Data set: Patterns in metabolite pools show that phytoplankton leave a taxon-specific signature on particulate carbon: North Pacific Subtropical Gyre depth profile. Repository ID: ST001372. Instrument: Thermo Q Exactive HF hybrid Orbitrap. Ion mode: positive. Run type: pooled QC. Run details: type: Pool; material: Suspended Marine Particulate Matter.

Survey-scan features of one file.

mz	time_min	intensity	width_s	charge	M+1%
390.909	0.60	4.0e5	3	-	-
471.867	0.60	3.9e5	2	-	-
198.005	0.60	3.8e5	3	-	-
123.041	0.61	2.2e8	2	1	4
154.014	0.61	5.0e7	2	2	23
100.025	0.61	2.7e7	2	1	2
141.051	0.61	2.4e7	3	1	3
163.019	0.61	2.0e7	3	2	21
162.002	0.61	1.9e7	2	1	2
202.997	0.61	1.9e7	3	1	3
180.073	0.61	1.5e7	3	2	11
142.506	0.61	1.5e7	2	1	2
155.012	0.61	1.4e7	3	2	10
174.527	0.61	1.3e7	3	2	16
97.992	0.61	1.2e7	2	-	-
151.511	0.61	1.1e7	3	2	22
150.495	0.61	1.0e7	2	-	-
125.987	0.61	9.7e6	2	1	3
168.565	0.61	8.9e6	2	-	-
167.013	0.61	7.5e6	2	1	5
262.050	0.61	7.4e6	2	1	7
164.018	0.61	5.9e6	3	-	-
236.985	0.61	5.6e6	3	2	34
139.018	0.61	4.4e6	2	-	-
101.026	0.61	4.1e6	2	-	-
138.986	0.61	3.9e6	2	-	-
270.972	0.61	3.7e6	3	1	21
244.024	0.61	3.7e6	3	-	-
175.526	0.61	3.6e6	3	-	-
133.500	0.61	3.5e6	3	-	-
182.516	0.61	3.2e6	2	-	-
143.006	0.61	3.2e6	3	-	-
165.068	0.61	3.1e6	2	-	-
244.974	0.61	3.0e6	2	2	26
218.975	0.61	3.0e6	2	-	-
152.510	0.61	2.9e6	3	2	10
142.052	0.61	2.8e6	3	-	-
179.981	0.61	2.8e6	3	1	11
141.489	0.61	2.7e6	2	-	-
143.997	0.61	2.7e6	2	-	-
296.953	0.61	2.6e6	3	-	-
163.001	0.61	2.6e6	2	-	-
304.942	0.61	2.6e6	2	2	48
225.477	0.61	2.5e6	3	2	48
140.003	0.61	2.4e6	3	-	-
224.460	0.61	2.4e6	2	2	22
237.983	0.61	2.4e6	2	2	23
222.987	0.61	2.3e6	3	2	33
181.072	0.61	2.3e6	2	2	15
239.034	0.61	2.3e6	2	-	-
159.560	0.61	1.9e6	2	-	-
203.998	0.61	1.9e6	3	-	-
297.454	0.61	1.8e6	2	-	-
297.952	0.61	1.7e6	3	2	44
95.044	0.61	1.6e6	2	-	-
305.941	0.61	1.6e6	2	2	32
285.445	0.61	1.6e6	2	2	54
162.503	0.61	1.5e6	2	2	25
176.554	0.61	1.5e6	2	-	-
158.483	0.61	1.4e6	2	-	-
226.475	0.61	1.4e6	2	2	28
242.484	0.61	1.3e6	2	2	26
230.976	0.61	1.3e6	2	2	26
267.453	0.61	1.3e6	2	2	42
234.495	0.61	1.3e6	3	2	41
294.464	0.61	1.2e6	2	-	-
197.992	0.61	1.2e6	3	-	-
290.945	0.61	1.2e6	2	2	43
127.479	0.61	1.1e6	2	-	-
293.434	0.61	1.1e6	2	2	51
312.931	0.61	1.1e6	2	2	33
223.986	0.61	1.1e6	2	2	25
195.959	0.61	1.1e6	2	-	-
242.978	0.61	1.1e6	3	-	-
245.972	0.61	1.1e6	2	-	-
286.444	0.61	1.0e6	3	2	50
221.971	0.61	9.8e5	2	-	-
492.363	0.61	9.6e5	2	2	46
131.498	0.61	9.3e5	2	-	-
211.479	0.61	9.3e5	3	2	28
436.915	0.61	9.0e5	3	1	42
197.007	0.61	8.8e5	3	2	36
317.467	0.61	8.7e5	2	2	56
408.920	0.61	8.2e5	3	-	-
105.004	0.61	7.9e5	3	-	-
116.002	0.61	7.8e5	2	-	-
291.961	0.61	7.7e5	3	2	52
294.964	0.61	7.7e5	2	-	-
331.939	0.61	7.7e5	2	3	73
155.514	0.61	7.6e5	2	-	-
131.997	0.61	7.5e5	3	-	-
140.503	0.61	7.4e5	3	-	-
332.938	0.61	7.1e5	2	3	59
156.011	0.61	7.0e5	3	-	-
167.549	0.61	6.9e5	2	-	-
311.458	0.61	6.9e5	2	-	-
339.928	0.61	6.7e5	2	-	-
294.432	0.61	6.7e5	2	-	-
356.922	0.61	6.6e5	2	2	48
156.014	0.61	6.5e5	3	-	-
332.604	0.61	6.4e5	2	-	-
210.463	0.61	6.4e5	2	-	-
235.494	0.61	6.3e5	2	-	-
263.050	0.61	6.1e5	2	-	-
219.468	0.61	6.1e5	2	-	-
213.969	0.61	6.0e5	3	-	-
169.065	0.61	5.9e5	2	-	-
263.934	0.61	5.8e5	2	-	-
149.008	0.61	5.8e5	4	-	-
281.939	0.61	5.6e5	2	-	-
324.600	0.61	5.6e5	2	3	85
183.514	0.61	5.4e5	2	-	-
303.451	0.61	5.4e5	2	-	-
282.956	0.61	5.3e5	3	-	-
367.400	0.61	5.3e5	2	-	-
350.913	0.61	5.2e5	2	-	-
250.473	0.61	5.2e5	2	-	-
417.889	0.61	5.1e5	1	-	-
324.266	0.61	5.1e5	2	-	-
112.987	0.61	5.0e5	3	-	-
111.533	0.61	4.9e5	3	-	-
102.971	0.61	4.9e5	2	-	-
114.498	0.61	4.9e5	2	-	-
279.959	0.61	4.9e5	2	-	-
311.999	0.61	4.8e5	3	-	-
366.428	0.61	4.8e5	3	-	-
139.985	0.61	4.8e5	2	-	-
144.005	0.61	4.7e5	2	-	-
148.028	0.61	4.6e5	3	-	-
118.473	0.61	4.6e5	2	-	-
177.016	0.61	4.5e5	3	-	-
105.493	0.61	4.5e5	2	-	-
291.929	0.61	4.5e5	2	-	-
378.434	0.61	4.4e5	2	-	-
491.364	0.61	4.4e5	2	2	91
346.918	0.61	4.4e5	2	-	-
365.927	0.61	4.4e5	2	-	-
232.449	0.61	4.3e5	2	-	-
300.441	0.61	4.3e5	2	-	-
257.498	0.61	4.2e5	2	-	-
359.411	0.61	4.1e5	2	-	-
409.921	0.61	4.0e5	3	-	-
307.432	0.61	4.0e5	2	-	-
273.951	0.61	4.0e5	2	-	-
445.393	0.61	3.9e5	2	-	-
357.920	0.61	3.9e5	3	2	59
483.375	0.61	3.9e5	2	2	92
161.515	0.61	3.8e5	4	-	-
171.501	0.61	3.8e5	2	-	-
314.977	0.61	3.8e5	2	-	-
438.403	0.61	3.7e5	2	-	-
159.500	0.61	5.0e6	2	2	11
171.008	0.61	4.7e6	2	-	-
221.008	0.61	2.2e6	4	1	11
147.992	0.61	2.1e6	2	-	-
188.062	0.61	2.0e6	2	2	18
288.983	0.61	1.9e6	3	1	22
286.950	0.61	1.5e6	2	-	-
169.991	0.61	1.5e6	2	-	-
129.981	0.61	1.2e6	2	-	-
305.959	0.61	1.2e6	3	2	56
302.453	0.61	1.1e6	2	2	42
278.028	0.61	1.0e6	2	-	-
169.564	0.61	9.5e5	2	-	-
284.429	0.61	9.2e5	2	-	-
325.455	0.61	7.9e5	2	2	42
313.947	0.61	7.4e5	2	2	45
134.001	0.61	7.4e5	2	-	-
162.504	0.61	7.3e5	2	-	-
146.975	0.61	7.1e5	2	-	-
431.936	0.61	7.0e5	3	1	39
424.898	0.61	6.9e5	2	1	31
260.002	0.61	6.7e5	2	-	-
292.418	0.61	6.6e5	2	-	-
332.955	0.61	6.5e5	3	-	-
291.943	0.61	6.4e5	2	-	-
484.374	0.61	6.3e5	2	2	63
160.499	0.61	6.2e5	2	-	-
202.474	0.61	6.2e5	3	-	-
364.911	0.61	6.0e5	2	-	-
292.959	0.61	5.9e5	2	-	-
413.899	0.61	5.9e5	3	-	-
218.452	0.61	5.7e5	2	-	-
301.423	0.61	5.7e5	2	-	-
299.443	0.61	5.6e5	3	-	-
447.914	0.61	5.4e5	2	-	-
252.962	0.61	5.3e5	2	-	-
246.022	0.61	5.2e5	3	-	-
173.990	0.61	5.2e5	3	-	-
234.482	0.61	5.2e5	4	2	44
373.916	0.61	5.2e5	2	-	-
255.012	0.61	4.9e5	2	-	-
171.508	0.61	4.7e5	2	-	-
318.465	0.61	4.6e5	2	-	-
372.899	0.61	4.6e5	1	-	-
149.478	0.61	4.6e5	2	-	-
313.929	0.61	4.6e5	2	-	-
493.362	0.61	4.6e5	2	-	-
276.440	0.61	4.6e5	2	-	-
503.870	0.61	4.6e5	2	2	60
298.933	0.61	4.5e5	2	-	-
303.469	0.61	4.4e5	3	-	-
366.926	0.61	4.4e5	2	2	56
472.866	0.61	4.3e5	2	2	57
485.373	0.61	4.3e5	3	-	-
243.483	0.61	4.2e5	2	-	-
351.911	0.61	4.1e5	2	-	-
480.855	0.61	4.1e5	1	-	-
377.435	0.61	4.1e5	3	-	-
209.446	0.61	4.1e5	2	-	-
424.879	0.61	4.0e5	2	-	-
177.948	0.61	3.9e5	2	-	-
271.448	0.61	3.9e5	3	-	-
410.917	0.61	3.9e5	3	-	-
365.909	0.61	3.8e5	2	-	-
245.024	0.61	3.8e5	3	-	-
320.920	0.61	3.8e5	1	-	-
322.934	0.61	3.8e5	3	-	-
386.422	0.61	3.7e5	1	-	-
233.466	0.62	2.0e6	2	2	23
306.957	0.62	8.6e5	3	2	36
183.532	0.62	8.0e5	3	-	-
172.006	0.62	6.5e5	2	-	-
385.424	0.62	6.4e5	2	2	59
225.459	0.62	6.3e5	2	-	-
245.990	0.62	5.9e5	3	-	-
234.464	0.62	5.1e5	2	-	-
173.023	0.62	5.1e5	4	-	-
221.958	0.62	4.8e5	2	-	-
314.946	0.62	4.7e5	2	-	-
302.439	0.62	4.5e5	2	-	-
229.959	0.63	4.0e6	1	-	-
172.024	0.63	1.8e6	4	-	-
142.939	0.63	1.7e6	1	-	-
185.115	0.63	1.6e6	1	-	-
236.072	0.63	1.6e6	1	-	-
368.940	0.63	1.6e6	2	1	26
245.936	0.63	1.4e6	1	-	-
160.516	0.63	1.3e6	4	2	23
510.860	0.63	7.4e5	1	-	-
487.844	0.63	6.3e5	2	-	-
222.920	0.63	5.4e5	1	-	-
384.918	0.63	5.3e5	2	-	-
206.942	0.63	4.6e5	1	-	-
204.909	0.63	4.0e5	1	-	-
231.956	0.63	4.0e5	1	-	-
488.844	0.63	3.7e5	2	-	-
164.921	0.64	3.6e6	1	-	-
330.863	0.64	1.5e6	1	-	-
228.924	0.64	4.7e5	1	-	-
251.940	0.64	4.1e5	1	-	-
256.821	0.71	5.8e6	1	-	-
254.824	0.71	4.5e6	1	-	-
258.818	0.71	2.9e6	1	-	-
314.780	0.71	2.7e6	1	-	-
196.865	0.71	2.7e6	1	-	-
198.862	0.71	2.7e6	1	-	-
382.767	0.71	2.6e6	1	-	-
372.738	0.71	2.2e6	1	-	-
440.726	0.71	1.8e6	1	-	-
316.777	0.71	1.8e6	1	-	-
312.783	0.71	1.7e6	1	-	-
138.907	0.71	1.7e6	2	-	-
374.735	0.71	1.6e6	1	-	-
380.770	0.71	1.5e6	1	-	-
430.697	0.71	1.5e6	1	-	-
302.814	0.71	1.5e6	1	-	-
432.694	0.71	1.5e6	1	-	-
141.007	0.71	1.4e6	2	-	-
442.723	0.71	1.4e6	1	-	-
360.773	0.71	1.3e6	1	-	-
140.904	0.71	1.1e6	2	-	-
300.817	0.71	1.0e6	1	-	-
498.685	0.71	1.0e6	1	-	-
292.785	0.71	1.0e6	1	-	-
362.770	0.71	9.9e5	1	-	-
370.741	0.71	9.4e5	1	-	-
490.653	0.71	9.0e5	1	-	-
350.744	0.71	8.8e5	1	-	-
438.729	0.71	8.6e5	1	-	-
418.731	0.71	8.3e5	1	-	-
200.859	0.71	8.2e5	2	-	-
159.017	0.71	8.2e5	2	-	-
488.656	0.71	8.0e5	1	-	-
304.811	0.71	8.0e5	1	-	-
242.858	0.71	7.9e5	2	-	-
352.741	0.71	7.9e5	1	-	-
358.775	0.71	7.6e5	1	-	-
182.033	0.71	7.5e5	2	-	-
434.691	0.71	7.3e5	1	-	-
294.782	0.71	7.3e5	1	-	-
420.728	0.71	6.8e5	1	-	-
376.732	0.71	6.4e5	1	-	-
428.700	0.71	6.4e5	1	-	-
234.826	0.71	6.0e5	1	-	-
476.690	0.71	5.9e5	1	-	-
290.788	0.71	5.9e5	1	-	-
478.687	0.71	5.7e5	1	-	-
260.815	0.71	5.6e5	1	-	-
492.650	0.71	5.4e5	1	-	-
318.774	0.71	5.4e5	1	-	-
444.720	0.71	5.4e5	1	-	-
143.004	0.71	5.4e5	2	-	-
117.991	0.71	5.3e5	1	-	-
548.612	0.71	5.1e5	1	-	-
272.795	0.71	5.0e5	1	-	-
546.615	0.71	4.4e5	1	-	-
416.734	0.71	4.3e5	1	-	-
348.747	0.71	4.2e5	1	-	-
232.829	0.71	3.8e5	1	-	-
151.035	0.72	1.4e7	10	1	5
206.894	0.72	7.4e6	2	-	-
128.020	0.72	6.8e6	16	1	3
185.115	0.72	5.0e6	3	1	8
208.891	0.72	4.9e6	2	-	-
264.853	0.72	3.6e6	1	-	-
266.850	0.72	3.6e6	1	-	-
392.796	0.72	2.9e6	2	-	-
390.799	0.72	2.4e6	2	-	-
324.808	0.72	2.4e6	1	-	-
332.840	0.72	2.1e6	2	-	-
322.811	0.72	2.1e6	1	-	-
450.755	0.72	1.9e6	1	-	-
152.036	0.72	1.8e6	7	1	9
252.887	0.72	1.8e6	2	-	-
384.764	0.72	1.5e6	1	-	-
312.843	0.72	1.5e6	1	-	-
254.884	0.72	1.4e6	2	-	-
310.846	0.72	1.4e6	1	-	-
370.801	0.72	1.4e6	1	-	-
508.714	0.72	1.4e6	1	-	-
394.793	0.72	1.4e6	1	-	-
96.922	0.72	1.2e6	2	-	-
326.805	0.72	1.2e6	1	-	-
452.752	0.72	1.1e6	1	-	-
268.847	0.72	1.1e6	1	-	-
448.758	0.72	1.1e6	1	-	-
438.789	0.72	1.0e6	2	-	-
368.804	0.72	1.0e6	1	-	-
428.760	0.72	9.9e5	1	-	-
510.711	0.72	9.8e5	1	-	-
244.855	0.72	8.8e5	1	-	-
496.748	0.72	8.7e5	1	-	-
576.701	0.72	8.2e5	1	-	-
129.020	0.72	7.9e5	17	-	-
516.745	0.72	7.8e5	1	-	-
578.698	0.72	7.5e5	1	-	-
430.757	0.72	7.2e5	1	-	-
436.792	0.72	6.8e5	2	-	-
372.799	0.72	6.6e5	1	-	-
222.868	0.72	6.6e5	2	-	-
326.823	0.72	6.5e5	2	-	-
210.888	0.72	6.4e5	2	-	-
486.719	0.72	6.3e5	1	-	-
336.834	0.72	6.1e5	1	-	-
169.046	0.72	5.7e5	3	-	-
440.786	0.72	5.6e5	2	-	-
488.716	0.72	5.6e5	1	-	-
328.820	0.72	5.5e5	2	-	-
314.840	0.72	5.4e5	1	-	-
146.030	0.72	5.3e5	4	-	-
426.763	0.72	5.2e5	1	-	-
386.761	0.72	5.0e5	1	-	-
382.827	0.72	4.7e5	2	-	-
192.062	0.72	4.6e5	5	-	-
224.865	0.72	4.4e5	2	-	-
131.129	0.72	4.3e5	1	-	-
98.919	0.72	4.0e5	2	-	-
184.900	0.72	3.9e5	2	-	-
168.565	0.72	3.9e5	44	-	-
200.877	0.72	3.8e5	2	-	-
140.068	0.72	4.8e7	2	1	5
156.042	0.72	1.8e7	1	-	-
236.072	0.72	5.9e6	3	1	10
110.009	0.72	2.7e6	8	1	14
400.828	0.72	2.5e6	2	-	-
402.825	0.72	2.4e6	2	-	-
274.881	0.72	2.0e6	2	-	-
334.837	0.72	2.0e6	2	-	-
184.095	0.72	1.9e6	2	-	-
460.784	0.72	1.5e6	1	-	-
320.875	0.72	1.4e6	2	-	-
158.040	0.72	1.3e6	1	-	-
458.786	0.72	1.2e6	1	-	-
276.879	0.72	1.2e6	2	-	-
322.872	0.72	1.2e6	2	-	-
380.830	0.72	1.1e6	1	-	-
518.742	0.72	1.1e6	1	-	-
378.833	0.72	1.1e6	2	-	-
258.131	0.72	1.1e6	2	-	-
211.106	0.72	1.0e6	3	-	-
528.771	0.72	1.0e6	1	-	-
200.069	0.72	9.1e5	1	-	-
157.170	0.72	9.1e5	2	-	-
526.774	0.72	8.7e5	1	-	-
448.818	0.72	8.4e5	2	-	-
413.267	0.72	8.1e5	3	-	-
586.730	0.72	8.0e5	1	-	-
250.051	0.72	7.8e5	3	-	-
446.821	0.72	7.8e5	2	-	-
